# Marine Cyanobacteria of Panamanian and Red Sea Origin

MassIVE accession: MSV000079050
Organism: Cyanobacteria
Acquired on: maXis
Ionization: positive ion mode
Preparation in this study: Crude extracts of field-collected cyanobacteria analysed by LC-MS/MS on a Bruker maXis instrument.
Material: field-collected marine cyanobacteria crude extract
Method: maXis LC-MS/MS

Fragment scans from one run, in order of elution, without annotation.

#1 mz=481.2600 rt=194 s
M/Z = 121.1120; 221.0687; 253.0782; 369.1699; 417.4785; 425.4894; 481.2616
RelativeIntensity = 63; 63; 63; 69; 63; 66; 1000

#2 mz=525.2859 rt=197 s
M/Z = 135.1085; 341.1608; 433.0761; 492.0486; 525.2885
RelativeIntensity = 72; 76; 72; 72; 1000

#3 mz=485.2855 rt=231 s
M/Z = 193.0810; 199.1457; 209.1355; 225.1685; 227.1380; 267.1803; 281.1403; 295.2336; 319.2362; 337.2560; 412.2808; 413.2819; 416.6668; 430.2950; 448.3055; 449.3088; 458.9720; 462.4955; 466.3094; 470.2903; 471.2855; 475.7784; 483.2425
RelativeIntensity = 794; 404; 418; 411; 270; 333; 312; 369; 695; 440; 1000; 447; 418; 411; 418; 511; 404; 354; 390; 312; 284; 411; 319

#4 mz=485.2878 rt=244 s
M/Z = 136.0879; 158.0852; 159.1167; 199.1457; 203.1377; 209.1400; 211.1431; 213.1567; 214.1697; 227.1405; 227.1758; 251.1251; 263.1909; 281.1323; 282.1002; 293.2396; 319.2431; 337.2514; 338.2518; 358.2401; 381.9557; 412.2802; 413.2721; 414.2782; 430.2951; 431.3011; 448.3024; 449.3055; 452.2780; 466.3172; 467.3204; 470.2803; 471.2936; 476.2911; 483.2619; 485.2900
RelativeIntensity = 120; 100; 100; 123; 132; 182; 111; 143; 105; 209; 161; 143; 134; 132; 130; 136; 323; 300; 248; 105; 130; 802; 361; 116; 514; 173; 239; 389; 118; 1000; 311; 302; 141; 205; 248; 668

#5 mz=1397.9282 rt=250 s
M/Z = 221.8679; 226.1034; 241.1617; 274.0284; 319.2435; 337.2557; 338.2643; 346.7928; 412.2825; 413.2896; 414.3040; 429.0551; 430.2253; 430.2945; 431.2969; 432.2963; 433.3003; 448.3049; 449.3096; 449.8313; 450.3104; 466.3169; 466.8165; 467.3180; 467.4207; 468.3186; 469.4670; 931.6212; 932.4641; 932.6268; 933.6346; 934.6409; 1397.9453
RelativeIntensity = 17; 17; 12; 16; 20; 46; 22; 16; 240; 97; 17; 10; 13; 561; 140; 51; 24; 474; 131; 17; 23; 1000; 11; 311; 23; 52; 12; 611; 12; 383; 129; 46; 60

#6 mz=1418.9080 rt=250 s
M/Z = 267.2331; 412.2822; 413.2830; 430.2938; 431.3027; 432.3057; 448.3059; 449.3037; 466.3162; 467.3209; 488.2976; 489.2034; 489.2997; 489.4222; 490.1529; 490.3038; 491.3134; 504.2742; 520.2193; 931.6240; 932.6195; 952.6004; 953.6071; 954.6064; 955.6080; 956.6262; 969.5677; 970.5786; 971.5790; 973.5779; 985.5337; 1183.2468; 1183.7661; 1416.4000; 1416.9304; 1418.9158
RelativeIntensity = 14; 61; 19; 70; 16; 23; 61; 31; 175; 60; 1000; 13; 287; 13; 14; 54; 16; 13; 18; 45; 36; 15; 444; 254; 109; 32; 128; 65; 16; 15; 25; 19; 25; 21; 27; 23

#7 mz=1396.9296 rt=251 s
M/Z = 337.2511; 338.2573; 371.9246; 412.2840; 412.3402; 413.2833; 414.2938; 430.2958; 431.2982; 432.2950; 448.3063; 449.3070; 450.3145; 450.4770; 466.3147; 467.3186; 468.3273; 931.6201; 932.6268; 933.6258; 934.6346; 1396.9371
RelativeIntensity = 62; 46; 36; 558; 29; 94; 27; 606; 204; 24; 483; 212; 100; 36; 1000; 302; 147; 778; 519; 216; 39; 57

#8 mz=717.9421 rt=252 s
M/Z = 159.1124; 225.1633; 227.1756; 243.1728; 304.1909; 319.2415; 321.1667; 337.2501; 338.2560; 355.2605; 412.2844; 413.2851; 414.2854; 430.2924; 430.3384; 431.2971; 446.8920; 448.3063; 449.3064; 466.3167; 467.3175; 468.3243; 485.2990; 485.7910; 486.2871; 488.2955; 488.3508; 489.3082; 504.2623; 505.2655; 505.5560; 506.2663; 508.2462; 522.2775; 523.2806; 717.9474
RelativeIntensity = 36; 33; 34; 40; 32; 87; 40; 244; 84; 36; 667; 163; 36; 319; 43; 61; 46; 141; 102; 357; 164; 73; 57; 41; 38; 99; 36; 59; 1000; 312; 37; 109; 49; 63; 57; 294

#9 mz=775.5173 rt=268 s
M/Z = 114.1270; 115.1317; 152.1040; 154.1197; 184.1304; 186.1503; 241.1859; 286.2680; 350.1952; 351.2014; 352.2104; 424.7601; 437.1863; 458.2549; 459.2729; 472.2613; 472.3233; 473.2930; 505.3068; 521.3217; 567.3904; 595.4559; 600.9536; 685.7200; 743.5015; 744.5034; 775.5171
RelativeIntensity = 970; 169; 140; 140; 110; 61; 50; 140; 542; 210; 76; 90; 81; 90; 65; 238; 58; 68; 54; 71; 75; 55; 77; 76; 125; 128; 1000

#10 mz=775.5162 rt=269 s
M/Z = 100.1150; 114.1281; 115.1284; 152.1026; 154.1244; 184.1324; 310.0590; 310.2408; 318.1676; 319.1642; 350.1972; 351.2011; 437.1937; 472.2716; 473.2756; 498.4977; 522.3244; 532.3033; 535.3353; 570.1799; 595.4525; 596.4553; 651.2762; 743.4949; 744.4933; 745.5377; 758.4987; 775.5232
RelativeIntensity = 85; 1000; 124; 249; 66; 117; 102; 58; 242; 60; 316; 144; 66; 136; 51; 81; 66; 60; 93; 77; 78; 94; 126; 172; 116; 52; 79; 630

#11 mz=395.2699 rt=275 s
M/Z = 103.0519; 111.0834; 114.1265; 115.1266; 124.1167; 149.0586; 152.1071; 153.1086; 154.1228; 170.1224; 184.1327; 185.1363; 186.1464; 201.0881; 205.1360; 215.1594; 227.2143; 254.1966; 255.2055; 256.2107; 296.2309; 296.7260; 297.2401; 309.1593; 312.2428; 312.7400; 321.7515; 324.2181; 331.2167; 352.2881; 379.2572; 379.7605; 380.2598; 380.7795; 393.2157; 395.2688
RelativeIntensity = 57; 46; 349; 67; 46; 77; 475; 67; 70; 48; 1000; 217; 55; 51; 41; 55; 53; 55; 367; 83; 38; 43; 49; 48; 107; 43; 45; 43; 45; 39; 168; 158; 39; 80; 85; 176

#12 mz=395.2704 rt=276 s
M/Z = 103.0536; 107.0493; 114.1277; 115.1292; 123.9743; 124.8305; 126.1294; 131.0500; 149.0632; 152.1076; 153.0546; 153.1072; 154.1239; 184.1330; 185.1355; 186.1458; 212.1288; 214.1406; 221.1821; 227.2057; 235.1247; 255.2066; 260.0614; 283.2055; 296.7208; 298.7577; 305.2420; 312.2440; 337.2115; 359.6697; 370.2553; 379.2563; 379.3049; 379.7570; 393.2364; 395.2717
RelativeIntensity = 49; 43; 1000; 55; 30; 28; 29; 40; 43; 291; 29; 54; 74; 822; 127; 32; 30; 84; 27; 41; 31; 216; 31; 32; 39; 30; 27; 46; 26; 29; 31; 206; 43; 138; 26; 101

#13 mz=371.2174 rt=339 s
M/Z = 123.1193; 141.0728; 189.0887; 204.1065; 309.1706; 341.4110; 371.2202
RelativeIntensity = 74; 94; 84; 69; 51; 78; 1000

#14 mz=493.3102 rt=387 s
M/Z = 155.0668; 171.0683; 230.1130; 274.1544; 319.8892; 350.9358; 408.8332; 419.1769; 425.3433; 493.3149
RelativeIntensity = 76; 99; 50; 74; 82; 71; 93; 48; 78; 1000

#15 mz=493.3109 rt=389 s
M/Z = 107.0851; 112.0507; 121.1058; 155.0641; 170.0916; 171.0640; 191.0841; 229.0924; 287.1507; 356.1258; 365.0856; 381.1825; 421.2266; 442.9036; 493.3136
RelativeIntensity = 62; 54; 58; 58; 50; 39; 58; 41; 58; 69; 42; 76; 86; 57; 1000

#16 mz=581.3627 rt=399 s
M/Z = 119.0861; 184.1151; 199.0954; 243.1191; 428.0461; 554.7427; 581.3673
RelativeIntensity = 39; 47; 46; 36; 56; 49; 1000

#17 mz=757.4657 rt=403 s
M/Z = 234.1912; 477.2682; 501.8382; 518.8295; 546.1478; 647.9612; 757.4717
RelativeIntensity = 58; 66; 68; 50; 81; 74; 1000

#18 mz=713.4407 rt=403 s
M/Z = 713.4427; 713.7949
RelativeIntensity = 1000; 48

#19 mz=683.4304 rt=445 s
M/Z = 95.0484; 111.0836; 112.0289; 123.0436; 124.0517; 151.0734; 227.1969; 274.0801; 313.0991; 314.0865; 366.1966; 389.1260; 398.0978; 404.7616; 417.1251; 418.1266; 419.2268; 445.1528; 446.1669; 448.1282; 473.1514; 533.1718; 534.1730; 535.1843; 594.1727; 637.1857; 639.3920; 683.4376
RelativeIntensity = 45; 70; 74; 131; 53; 196; 72; 176; 45; 61; 51; 85; 47; 77; 329; 71; 59; 176; 188; 47; 115; 277; 211; 48; 68; 58; 48; 1000

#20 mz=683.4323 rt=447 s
M/Z = 123.0435; 133.0890; 151.0743; 368.2256; 389.3147; 413.0863; 413.9032; 417.1277; 418.1178; 445.1520; 446.1544; 447.1605; 460.1535; 492.1402; 533.1779; 679.4644; 683.4327
RelativeIntensity = 39; 58; 113; 59; 54; 58; 55; 88; 70; 71; 61; 36; 58; 38; 150; 57; 1000

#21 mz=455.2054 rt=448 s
M/Z = 67.0826; 139.0071; 184.0395; 292.9255; 315.1684; 337.1491; 339.1610; 353.1807; 354.1848; 355.1880; 368.1577; 381.1704; 382.1776; 383.1857; 384.1883; 385.1927; 394.2155; 395.1843; 396.1962; 397.2104; 401.2159; 409.1940; 422.1739; 437.1945; 440.1885; 455.2078
RelativeIntensity = 35; 25; 47; 30; 45; 24; 37; 68; 43; 23; 24; 84; 692; 442; 134; 40; 33; 78; 37; 38; 30; 21; 21; 51; 42; 1000

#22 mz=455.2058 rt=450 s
M/Z = 315.1794; 339.1568; 339.1942; 340.1605; 353.1701; 354.1830; 363.0234; 367.1577; 367.1908; 368.1617; 380.1599; 381.1677; 382.1790; 382.9915; 383.1855; 384.1883; 385.1923; 386.1975; 386.8303; 393.2007; 394.2139; 395.1851; 395.2510; 396.1902; 397.1930; 409.2086; 416.0476; 437.2033; 437.3152; 439.2222; 440.1849; 442.1871; 455.2058
RelativeIntensity = 19; 26; 20; 18; 32; 30; 35; 19; 53; 20; 95; 102; 743; 30; 655; 118; 21; 26; 25; 34; 25; 89; 27; 49; 22; 41; 27; 45; 23; 18; 52; 18; 1000

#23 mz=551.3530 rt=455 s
M/Z = 155.0686; 156.0743; 170.0973; 186.0875; 199.0942; 200.0981; 212.0302; 215.0863; 249.0290; 287.1419; 303.1365; 371.8402; 405.2471; 425.2101; 426.2223; 428.2345; 465.2455; 544.9697; 548.4046; 551.3549
RelativeIntensity = 18; 29; 17; 31; 38; 18; 19; 28; 24; 15; 31; 23; 22; 27; 24; 24; 49; 20; 19; 1000

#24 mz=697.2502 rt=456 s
M/Z = 123.0426; 151.0750; 274.0884; 300.0960; 313.1107; 373.1353; 388.1195; 389.1329; 390.1237; 391.1364; 415.1457; 416.1098; 417.1165; 418.1228; 418.1717; 419.1768; 427.1240; 433.1171; 444.1024; 445.1588; 446.1036; 461.1482; 473.1390; 522.1412; 547.1854; 548.1873; 549.1906; 623.2112; 651.2187; 695.3671
RelativeIntensity = 178; 328; 59; 82; 112; 73; 65; 116; 124; 65; 63; 56; 223; 159; 106; 90; 78; 87; 52; 288; 64; 61; 65; 56; 1000; 367; 90; 87; 118; 82

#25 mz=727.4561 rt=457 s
M/Z = 556.2191; 641.3462; 689.3347; 723.5093; 727.4619
RelativeIntensity = 75; 92; 87; 52; 1000

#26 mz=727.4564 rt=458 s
M/Z = 308.0417; 551.2567; 642.3630; 723.5184; 727.4614
RelativeIntensity = 49; 41; 36; 41; 1000

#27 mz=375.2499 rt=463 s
M/Z = 121.1033; 171.0300; 315.1912; 343.2232; 375.2501
RelativeIntensity = 79; 72; 83; 49; 1000

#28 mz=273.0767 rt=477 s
M/Z = 99.0413; 118.1234; 184.0604; 186.0547; 197.0541; 198.0625; 203.0544; 211.0626; 212.0626; 214.0656; 216.0704; 218.1010; 226.0615; 228.0703; 230.0831; 235.0656; 236.0749; 242.0774; 244.0756; 247.0901; 249.0702; 250.0753; 251.0861; 257.0852; 258.0720; 259.0796; 273.0779
RelativeIntensity = 101; 62; 53; 95; 48; 145; 53; 63; 94; 64; 62; 69; 83; 63; 47; 64; 108; 61; 69; 112; 109; 77; 74; 53; 78; 159; 1000

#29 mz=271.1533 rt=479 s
M/Z = 144.0480; 146.0353; 165.0877; 184.0664; 198.0602; 200.1558; 208.0601; 212.0550; 213.0590; 217.0672; 221.0750; 223.0676; 225.0493; 226.0577; 227.0677; 235.0652; 237.0698; 241.0754; 244.0829; 250.0771; 251.0641; 253.2141; 259.0826
RelativeIntensity = 396; 274; 372; 360; 299; 372; 348; 451; 390; 256; 433; 311; 378; 287; 598; 646; 293; 317; 323; 329; 281; 317; 1000

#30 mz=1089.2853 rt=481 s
M/Z = 281.1811; 293.1657; 545.1469; 546.1538; 547.1543; 548.1578; 548.8443; 1085.6929
RelativeIntensity = 36; 37; 1000; 266; 243; 68; 30; 42
